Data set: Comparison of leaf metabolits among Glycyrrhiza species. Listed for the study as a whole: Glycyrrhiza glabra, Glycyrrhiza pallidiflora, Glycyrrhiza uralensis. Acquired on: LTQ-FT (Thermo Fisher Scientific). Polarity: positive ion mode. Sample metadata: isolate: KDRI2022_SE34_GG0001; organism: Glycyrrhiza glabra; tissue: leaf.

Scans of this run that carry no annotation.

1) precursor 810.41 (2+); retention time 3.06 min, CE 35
	1222.58,3
	1221.61,10
	1165.54,11
	1164.50,21
	1066.73,3
	1065.48,10
	995.47,3
	994.45,4
	801.53,3
	793.18,12
	788.08,16
	780.34,3
	736.53,100
	727.59,5
	722.73,12
	705.91,2
	680.00,61
	671.28,3
	666.04,19
	656.89,3
	308.25,4

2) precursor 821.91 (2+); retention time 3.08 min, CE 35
	1247.59,17
	1246.66,28
	1227.55,19
	1226.56,41
	1170.49,21
	1169.45,32
	1134.58,19
	1133.62,38
	813.64,18
	812.73,100
	804.72,30
	804.09,31
	799.49,17
	739.51,22
	738.78,26
	733.61,20
	725.10,33
	690.83,14
	682.47,91
	677.19,27
	668.55,49
	478.26,21

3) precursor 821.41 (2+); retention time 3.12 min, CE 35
	1247.63,30
	1246.57,47
	1227.61,33
	1226.57,57
	1170.65,30
	1169.52,54
	1134.52,22
	1133.57,44
	1070.42,21
	813.51,28
	812.70,100
	804.32,89
	799.01,33
	738.84,37
	733.64,36
	724.90,24
	702.08,38
	691.02,25
	682.42,92
	677.08,40
	668.52,59
	478.26,29

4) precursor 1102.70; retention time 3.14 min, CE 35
	1084.60,47
	1044.56,27
	1043.76,11
	971.50,9
	893.44,10
	892.70,6
	892.00,10
	835.19,12
	666.38,100
	665.30,79
	648.34,31
	647.36,25
	633.26,5
	632.31,3
	608.40,6
	607.27,7
	514.14,5
	487.29,5
	486.28,14
	485.27,14
	340.48,3
	339.18,9

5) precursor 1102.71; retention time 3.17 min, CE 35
	1084.58,46
	1074.75,4
	1044.56,26
	989.51,4
	971.55,6
	893.46,4
	892.51,6
	746.19,4
	666.35,100
	665.25,69
	648.32,22
	647.33,18
	633.51,4
	608.34,13
	607.53,7
	598.38,4
	536.24,4
	504.25,8
	487.15,7
	486.35,28
	485.23,20
	339.20,6

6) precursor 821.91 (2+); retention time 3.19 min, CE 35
	1247.57,21
	1246.54,30
	1226.57,34
	1170.51,24
	1169.47,32
	1133.51,25
	813.57,31
	812.78,100
	804.87,25
	804.17,38
	799.19,26
	739.59,26
	738.70,30
	733.62,31
	725.60,18
	691.10,29
	683.02,27
	682.36,48
	677.07,28
	668.50,51
	648.35,17
	478.22,22

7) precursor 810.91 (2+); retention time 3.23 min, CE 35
	1222.62,4
	1221.60,7
	1165.58,10
	1164.53,18
	1066.47,4
	1065.47,8
	994.48,4
	802.04,3
	793.24,9
	788.94,3
	788.09,18
	737.46,8
	736.58,100
	727.65,5
	723.22,7
	722.43,8
	680.97,4
	680.05,53
	666.49,8
	665.79,8
	456.26,2
	308.19,3

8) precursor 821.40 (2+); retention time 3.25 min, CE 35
	1247.65,22
	1246.63,37
	1227.54,22
	1226.54,42
	1170.47,22
	1169.53,33
	1141.47,18
	1134.54,18
	1133.49,28
	812.65,100
	804.49,57
	803.71,24
	738.84,27
	733.38,17
	725.12,26
	693.54,16
	690.97,18
	682.93,32
	682.23,42
	677.03,22
	668.51,46
	478.25,27

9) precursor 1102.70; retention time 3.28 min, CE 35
	1084.55,38
	1044.64,21
	1043.94,16
	989.40,3
	971.47,6
	893.28,6
	892.46,9
	746.24,6
	666.30,100
	665.22,72
	648.40,32
	647.37,14
	608.41,8
	607.42,14
	598.24,3
	504.35,5
	486.19,13
	485.27,9
	392.35,4
	391.40,6
	340.50,3
	339.12,4

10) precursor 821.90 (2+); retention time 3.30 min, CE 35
	1247.61,20
	1246.57,28
	1227.57,27
	1226.54,39
	1170.53,19
	1169.45,38
	1133.49,29
	813.54,31
	812.75,100
	804.58,52
	803.81,16
	799.18,22
	739.05,34
	725.05,20
	702.01,19
	690.79,17
	682.55,76
	676.98,19
	669.01,31
	668.28,21
	478.21,20
	396.26,15

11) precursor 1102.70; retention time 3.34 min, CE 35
	1084.58,52
	1044.45,27
	971.44,10
	893.59,9
	892.46,15
	746.39,7
	666.32,100
	665.28,76
	648.37,22
	647.46,25
	632.78,6
	608.31,15
	607.34,8
	514.28,7
	487.38,5
	486.35,21
	485.26,12
	392.44,7
	391.37,8
	356.98,5
	340.18,5
	339.26,5

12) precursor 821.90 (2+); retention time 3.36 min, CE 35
	1247.66,23
	1246.56,33
	1227.54,19
	1226.55,28
	1170.52,21
	1169.45,41
	1134.55,21
	1133.56,31
	1070.49,17
	813.60,31
	812.76,100
	805.16,26
	804.26,40
	799.26,35
	739.03,46
	733.66,27
	725.06,28
	702.06,20
	682.52,69
	677.05,23
	668.55,50
	478.26,20

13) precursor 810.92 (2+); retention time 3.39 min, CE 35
	1222.59,4
	1221.58,8
	1165.54,10
	1164.54,18
	1066.51,4
	1065.50,8
	995.48,2
	994.45,4
	793.56,8
	792.78,3
	788.09,19
	737.46,8
	736.58,100
	727.76,5
	723.07,8
	722.34,6
	681.02,5
	680.07,54
	666.08,14
	308.16,2

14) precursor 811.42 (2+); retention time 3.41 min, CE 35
	1222.61,6
	1221.58,5
	1166.61,4
	1165.56,16
	1164.54,12
	1066.47,6
	1065.48,5
	995.44,4
	801.80,4
	793.69,8
	789.07,5
	788.30,16
	738.07,5
	737.47,20
	736.74,100
	728.21,4
	723.61,4
	722.76,11
	681.06,11
	680.20,55
	666.88,3
	666.19,12

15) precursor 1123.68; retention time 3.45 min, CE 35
	1105.67,24
	1095.62,4
	1066.62,3
	1065.63,100
	1037.62,4
	994.56,7
	863.48,2

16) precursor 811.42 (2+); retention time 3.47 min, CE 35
	1222.60,9
	1221.57,4
	1166.54,5
	1165.54,17
	1164.50,14
	1066.49,7
	1065.46,6
	995.57,4
	994.51,4
	801.84,4
	793.81,15
	789.03,7
	788.34,19
	737.56,26
	736.77,100
	728.03,7
	722.88,18
	681.00,17
	680.19,53
	666.52,11
	665.82,6
	308.24,3

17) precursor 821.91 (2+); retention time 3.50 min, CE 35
	1247.59,26
	1246.61,42
	1227.49,22
	1226.41,41
	1170.49,21
	1169.43,46
	1134.44,20
	1133.51,29
	1070.40,21
	813.51,44
	812.69,100
	805.13,26
	804.23,57
	799.16,30
	739.09,46
	733.61,27
	725.05,33
	690.75,19
	682.43,76
	677.18,31
	668.52,73
	478.17,23

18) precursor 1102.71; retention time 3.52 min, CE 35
	1084.66,48
	1044.45,21
	971.69,6
	893.51,4
	892.49,8
	891.72,6
	666.40,100
	665.36,82
	648.27,33
	647.26,21
	633.32,4
	608.41,5
	607.30,10
	537.28,4
	536.20,9
	515.25,4
	504.31,5
	487.24,6
	486.39,25
	485.42,21
	340.33,4
	339.22,11

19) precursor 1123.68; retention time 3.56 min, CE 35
	1105.66,24
	1095.67,3
	1066.62,4
	1065.64,100
	1037.65,4
	994.61,7
	863.56,2

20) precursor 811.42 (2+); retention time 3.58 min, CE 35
	1223.65,3
	1222.65,7
	1221.56,4
	1166.56,5
	1165.54,19
	1164.45,10
	1066.48,6
	1065.51,5
	995.52,3
	994.50,3
	801.80,4
	794.13,6
	793.32,5
	788.55,25
	737.64,24
	736.78,100
	728.02,9
	723.04,16
	681.02,16
	680.21,48
	666.28,13
	456.21,3

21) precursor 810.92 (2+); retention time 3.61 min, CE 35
	1222.58,4
	1221.64,5
	1166.59,2
	1165.54,9
	1164.49,17
	1066.51,4
	1065.46,9
	994.50,4
	801.72,4
	794.02,4
	793.20,7
	788.93,4
	788.09,20
	737.46,8
	736.56,100
	728.12,5
	723.46,3
	722.61,16
	680.92,5
	680.07,49
	666.06,15
	308.27,3

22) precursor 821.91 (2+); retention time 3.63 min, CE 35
	1247.61,14
	1246.67,22
	1227.54,14
	1226.44,26
	1170.48,15
	1169.45,31
	1134.51,20
	1133.50,22
	1070.44,13
	812.86,100
	805.03,22
	804.24,41
	799.27,18
	739.04,29
	733.63,16
	725.08,29
	702.09,12
	682.47,67
	677.07,19
	668.54,40
	648.45,13
	478.31,14

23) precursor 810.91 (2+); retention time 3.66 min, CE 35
	1222.55,5
	1221.55,8
	1165.56,9
	1164.54,19
	1066.59,5
	1065.48,8
	995.53,2
	994.45,5
	801.69,5
	794.01,5
	793.14,7
	788.95,4
	788.04,17
	737.43,11
	736.58,100
	727.73,5
	722.63,13
	680.98,5
	680.06,51
	666.49,6
	665.79,8
	308.26,3

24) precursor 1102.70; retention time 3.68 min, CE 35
	1084.68,48
	1044.77,9
	1044.14,17
	989.58,7
	971.57,12
	893.38,11
	892.42,4
	875.73,4
	666.35,100
	665.27,74
	648.42,39
	647.33,11
	633.41,5
	608.23,13
	607.25,11
	537.30,4
	487.32,5
	486.42,25
	485.45,12
	392.36,5
	391.27,5
	339.27,11

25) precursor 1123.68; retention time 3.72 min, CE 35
	1105.66,24
	1095.63,4
	1066.70,3
	1065.64,100
	1037.63,4
	994.59,8

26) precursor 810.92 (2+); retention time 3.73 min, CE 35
	1222.58,6
	1221.55,12
	1165.57,13
	1164.52,28
	1066.49,4
	1065.45,12
	994.46,7
	801.76,4
	794.13,5
	793.40,10
	792.78,5
	788.99,4
	788.05,29
	780.43,4
	737.04,72
	736.38,100
	728.14,5
	727.49,5
	722.60,19
	680.97,11
	680.05,76
	666.12,22

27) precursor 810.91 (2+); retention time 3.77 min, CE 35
	1222.52,8
	1221.51,11
	1165.58,16
	1164.55,28
	1066.51,6
	1065.51,13
	994.46,7
	801.74,5
	794.11,5
	793.24,15
	788.99,3
	788.08,31
	737.00,74
	736.39,100
	727.68,7
	722.65,24
	680.50,42
	679.82,48
	671.21,4
	666.03,24
	456.26,3
	308.19,5

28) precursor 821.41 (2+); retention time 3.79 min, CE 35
	1247.67,23
	1246.57,41
	1227.52,31
	1226.50,48
	1170.52,23
	1169.54,39
	1133.51,41
	1070.45,20
	813.45,21
	812.65,100
	804.30,59
	798.87,21
	739.03,39
	733.52,36
	724.96,32
	702.13,18
	682.49,85
	677.07,37
	668.31,42
	660.09,21
	648.34,21
	478.29,19

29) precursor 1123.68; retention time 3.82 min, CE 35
	1105.64,25
	1095.64,4
	1066.63,4
	1065.63,100
	1037.63,4
	994.57,6
	863.47,2

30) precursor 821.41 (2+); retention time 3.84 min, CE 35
	1247.75,30
	1246.52,48
	1227.56,34
	1226.50,76
	1170.55,39
	1169.51,51
	1133.49,46
	813.12,78
	812.46,54
	804.27,72
	799.16,39
	739.01,69
	733.66,42
	724.79,26
	702.04,27
	690.85,49
	682.50,100
	677.05,40
	669.02,26
	668.32,56
	648.46,26
	478.21,29

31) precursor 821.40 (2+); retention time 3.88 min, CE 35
	1247.69,28
	1246.57,52
	1227.55,32
	1226.57,46
	1169.53,49
	1133.49,32
	962.56,22
	812.70,100
	804.56,63
	803.78,29
	798.90,30
	739.08,56
	733.48,24
	725.18,29
	690.78,25
	682.85,40
	682.23,65
	677.08,36
	668.90,33
	668.25,39
	577.34,19
	478.22,26

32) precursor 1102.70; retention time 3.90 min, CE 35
	1084.51,42
	1058.60,4
	1044.45,22
	971.82,4
	971.07,10
	893.62,8
	892.43,12
	857.53,4
	666.42,100
	665.30,68
	648.35,31
	647.26,15
	608.39,12
	607.51,9
	599.42,3
	505.33,5
	504.24,6
	486.28,16
	485.44,13
	392.21,4
	391.28,5
	339.20,4

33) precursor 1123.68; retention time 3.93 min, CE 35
	1105.66,26
	1095.61,4
	1066.60,4
	1065.62,100
	1037.60,4
	994.60,8
	863.40,3

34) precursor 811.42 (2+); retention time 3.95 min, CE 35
	1222.58,6
	1221.56,5
	1166.62,5
	1165.53,16
	1164.49,12
	1066.48,6
	1065.51,7
	995.51,3
	801.94,7
	794.05,7
	793.18,5
	789.06,8
	788.25,16
	737.52,21
	736.74,100
	723.59,3
	722.73,12
	681.01,14
	680.16,50
	666.51,13
	665.81,4
	308.22,3

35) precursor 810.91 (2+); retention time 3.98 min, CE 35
	1222.53,6
	1221.53,11
	1165.60,16
	1164.56,27
	1066.51,6
	1065.44,11
	994.49,5
	801.63,6
	793.94,6
	793.21,15
	789.04,5
	788.11,29
	737.01,79
	736.36,100
	728.49,4
	727.66,8
	723.08,14
	722.39,14
	680.46,44
	679.82,55
	666.10,25
	308.13,4

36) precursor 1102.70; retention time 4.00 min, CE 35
	1084.63,53
	1083.94,9
	1044.29,41
	989.49,12
	971.52,8
	893.34,4
	892.28,8
	666.34,100
	665.27,90
	648.29,24
	647.29,17
	633.37,7
	608.23,8
	607.20,9
	536.96,7
	515.48,6
	504.13,4
	487.22,5
	486.29,27
	485.28,33
	373.18,8
	339.11,7

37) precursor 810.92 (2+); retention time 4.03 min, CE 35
	1222.64,4
	1221.58,7
	1166.57,2
	1165.53,9
	1164.50,18
	1066.48,5
	1065.48,7
	994.45,4
	801.58,4
	794.11,3
	793.19,9
	788.07,20
	737.46,9
	736.59,100
	727.76,2
	722.67,16
	680.98,6
	680.04,48
	666.06,12
	308.28,3

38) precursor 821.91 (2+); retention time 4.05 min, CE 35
	1247.61,24
	1246.56,32
	1227.55,27
	1226.51,34
	1170.52,19
	1169.50,32
	1133.53,22
	813.59,32
	812.74,100
	805.15,31
	804.24,48
	799.16,22
	739.03,35
	733.63,26
	724.99,18
	693.56,18
	691.11,17
	682.94,30
	682.25,56
	668.55,48
	648.31,17
	478.22,18

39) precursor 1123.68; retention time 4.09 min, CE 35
	1105.65,24
	1095.63,3
	1066.67,3
	1065.63,100
	1037.64,4
	994.58,8
	863.56,2

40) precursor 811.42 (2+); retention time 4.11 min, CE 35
	1222.60,8
	1221.54,5
	1166.55,5
	1165.55,15
	1164.54,11
	1066.52,6
	1065.46,6
	995.45,3
	801.87,5
	794.04,6
	793.24,6
	789.15,5
	788.33,16
	737.48,27
	736.70,100
	728.50,4
	723.42,5
	722.74,10
	681.00,12
	680.16,49
	666.94,5
	666.20,14

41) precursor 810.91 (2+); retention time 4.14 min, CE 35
	1222.55,7
	1221.58,12
	1166.67,4
	1165.60,12
	1164.57,28
	1066.50,6
	1065.50,12
	994.44,6
	801.63,5
	793.55,10
	792.82,4
	788.10,28
	737.01,72
	736.40,100
	728.41,3
	727.68,7
	723.10,12
	722.40,11
	681.01,6
	680.05,86
	666.05,25
	308.29,4

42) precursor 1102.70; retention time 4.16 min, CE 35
	1084.71,38
	1084.08,19
	1044.44,55
	1043.74,6
	971.37,12
	893.35,7
	892.54,18
	835.43,8
	666.30,100
	665.25,67
	648.37,28
	647.38,16
	608.35,15
	607.36,9
	537.17,5
	504.49,6
	487.34,5
	486.26,17
	485.27,18
	391.30,6
	340.29,5
	339.17,13

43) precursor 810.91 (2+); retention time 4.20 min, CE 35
	1222.58,7
	1221.54,12
	1165.50,15
	1164.52,29
	1066.54,5
	1065.52,13
	995.57,3
	994.42,7
	801.75,5
	793.69,12
	792.86,7
	788.07,27
	737.00,74
	736.37,100
	727.69,7
	723.00,17
	722.34,10
	680.50,46
	679.80,52
	666.06,24
	439.30,3
	308.17,5

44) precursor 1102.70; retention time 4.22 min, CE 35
	1084.69,44
	1074.98,5
	1044.34,31
	989.43,5
	971.51,7
	893.41,10
	892.31,15
	891.48,4
	746.53,5
	666.37,100
	665.31,69
	648.38,42
	647.35,26
	633.30,8
	608.48,9
	607.18,12
	599.35,5
	505.22,9
	504.34,7
	486.22,23
	485.26,17
	339.15,5

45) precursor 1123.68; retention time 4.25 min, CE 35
	1105.66,24
	1095.63,4
	1066.60,4
	1065.63,100
	1037.63,4
	994.56,7
	863.65,2

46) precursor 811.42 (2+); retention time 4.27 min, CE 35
	1222.60,8
	1221.62,6
	1166.47,7
	1165.55,17
	1164.53,18
	1066.47,9
	1065.51,8
	995.44,4
	994.42,4
	801.96,10
	794.02,10
	793.38,4
	789.07,8
	788.32,21
	737.13,100
	736.46,67
	728.02,9
	723.80,4
	722.80,21
	680.99,19
	680.19,69
	666.18,21

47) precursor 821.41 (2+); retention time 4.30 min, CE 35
	1247.57,21
	1246.64,41
	1227.54,25
	1226.71,36
	1170.48,21
	1169.47,38
	1133.54,34
	813.48,33
	812.68,100
	804.98,22
	804.20,53
	799.53,20
	798.91,20
	738.98,48
	733.70,20
	725.00,28
	691.03,25
	682.48,87
	677.12,33
	669.00,29
	668.30,32
	478.27,27

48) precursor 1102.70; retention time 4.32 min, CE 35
	1084.74,34
	1083.95,10
	1044.45,27
	1043.40,5
	988.49,4
	971.30,4
	893.41,9
	892.48,13
	860.06,4
	834.51,7
	666.32,100
	665.31,66
	648.42,20
	647.38,23
	633.45,4
	632.27,4
	608.24,10
	607.38,10
	515.30,5
	487.20,9
	486.32,21
	485.33,8

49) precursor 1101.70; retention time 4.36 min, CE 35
	1083.50,27
	1073.42,3
	1043.57,18
	988.31,5
	970.56,5
	892.35,6
	891.42,5
	859.24,2
	834.37,2
	745.30,2
	665.32,100
	647.35,25
	632.20,3
	607.33,8
	536.20,3
	504.26,5
	486.29,7
	485.32,17
	391.28,3
	372.24,3
	357.18,2
	339.18,5

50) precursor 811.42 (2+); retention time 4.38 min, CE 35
	1222.55,6
	1221.52,5
	1166.59,5
	1165.55,14
	1164.50,13
	1066.50,6
	1065.47,7
	994.45,3
	802.03,5
	794.08,5
	793.39,5
	789.06,5
	788.27,18
	737.49,25
	736.67,100
	727.78,5
	723.54,4
	722.75,12
	680.94,12
	680.15,51
	666.51,11
	665.87,6

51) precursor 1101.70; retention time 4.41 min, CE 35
	1083.50,23
	1043.43,20
	988.42,5
	970.46,7
	892.34,9
	891.34,4
	873.61,3
	834.02,3
	745.39,4
	665.28,100
	647.34,31
	637.42,2
	632.20,3
	607.35,7
	536.46,2
	514.37,3
	504.09,7
	486.28,5
	485.29,19
	391.22,3
	372.30,2
	339.16,5

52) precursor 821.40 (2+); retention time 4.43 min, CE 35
	1247.63,24
	1246.68,32
	1227.54,24
	1226.45,37
	1170.51,17
	1169.47,31
	1133.48,31
	813.65,38
	812.78,100
	804.99,26
	804.22,52
	799.25,27
	739.48,29
	733.63,32
	725.10,22
	702.10,17
	691.49,18
	682.51,78
	677.21,20
	668.64,56
	577.43,19
	396.19,18

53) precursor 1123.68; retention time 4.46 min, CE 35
	1105.65,25
	1095.66,3
	1066.70,4
	1065.60,100
	1037.62,4
	994.59,8
	863.44,3

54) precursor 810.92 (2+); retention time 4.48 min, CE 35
	1222.54,4
	1221.53,8
	1165.55,12
	1164.55,20
	1066.56,4
	1065.54,10
	994.41,5
	801.65,4
	794.00,4
	793.20,8
	788.95,3
	788.15,21
	737.39,8
	736.58,100
	727.67,7
	722.65,17
	680.92,5
	680.05,55
	666.05,15
	555.34,2
	456.22,2
	308.24,3

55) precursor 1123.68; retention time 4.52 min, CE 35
	1105.66,24
	1095.69,3
	1066.62,3
	1065.61,100
	1037.62,4
	994.58,6

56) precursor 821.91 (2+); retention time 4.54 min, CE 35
	1246.58,30
	1227.55,27
	1226.45,32
	1170.52,20
	1169.46,30
	1134.54,16
	1133.53,25
	813.45,26
	812.74,100
	804.83,23
	804.20,49
	799.21,30
	738.81,28
	733.66,21
	725.59,16
	693.58,14
	690.95,20
	682.60,72
	677.05,28
	669.08,22
	668.36,29
	478.29,17

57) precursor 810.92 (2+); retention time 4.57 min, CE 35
	1222.63,8
	1221.58,12
	1165.59,14
	1164.49,27
	1066.52,6
	1065.51,12
	994.48,7
	802.01,4
	793.64,10
	792.90,5
	788.92,6
	788.10,29
	737.01,70
	736.38,100
	727.64,8
	723.05,11
	722.41,14
	680.51,40
	679.85,47
	666.61,11
	665.87,13
	308.32,5

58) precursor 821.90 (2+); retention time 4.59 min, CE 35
	1247.60,20
	1246.58,33
	1227.52,20
	1226.62,27
	1170.53,24
	1169.46,34
	1134.58,16
	1133.51,31
	813.53,30
	812.75,100
	804.58,45
	803.81,18
	799.03,17
	739.06,34
	733.66,27
	725.14,19
	693.55,17
	690.78,14
	682.56,79
	677.10,21
	668.54,42
	478.28,17

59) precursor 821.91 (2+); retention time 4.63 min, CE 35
	1247.53,20
	1246.56,39
	1227.59,25
	1226.51,41
	1170.58,19
	1169.49,37
	1133.57,34
	813.50,41
	812.73,100
	805.13,26
	804.21,57
	739.55,19
	738.79,35
	733.58,29
	725.00,23
	691.06,26
	683.06,36
	682.29,57
	677.11,25
	669.01,29
	668.30,32
	478.27,22

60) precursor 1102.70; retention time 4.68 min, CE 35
	1084.66,61
	1083.92,8
	1074.42,9
	1044.56,36
	971.40,9
	893.44,15
	892.29,13
	874.47,6
	835.36,9
	666.41,89
	665.32,100
	648.38,41
	647.28,28
	633.16,7
	607.31,14
	599.32,7
	598.27,7
	487.25,7
	486.35,25
	485.35,35
	339.36,11
	309.96,6

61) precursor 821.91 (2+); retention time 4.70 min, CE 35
	1247.60,21
	1246.54,41
	1227.58,29
	1226.49,50
	1170.50,23
	1169.50,36
	1133.53,29
	1070.48,20
	962.57,17
	813.45,43
	812.72,100
	804.59,55
	803.79,20
	799.11,25
	739.05,48
	733.71,38
	725.09,24
	691.15,19
	682.57,82
	677.04,38
	668.58,52
	478.28,19

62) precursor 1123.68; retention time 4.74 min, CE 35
	1105.64,24
	1095.70,4
	1066.59,3
	1065.63,100
	1037.62,3
	994.57,8
	863.50,2

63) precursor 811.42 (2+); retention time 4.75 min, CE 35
	1222.57,7
	1221.64,5
	1166.58,5
	1165.55,16
	1164.54,11
	1066.45,6
	1065.46,6
	995.48,3
	801.75,5
	794.13,6
	793.28,7
	789.04,7
	788.23,16
	737.47,31
	736.72,100
	728.10,6
	723.48,4
	722.73,12
	681.04,10
	680.22,50
	666.52,11
	665.81,4
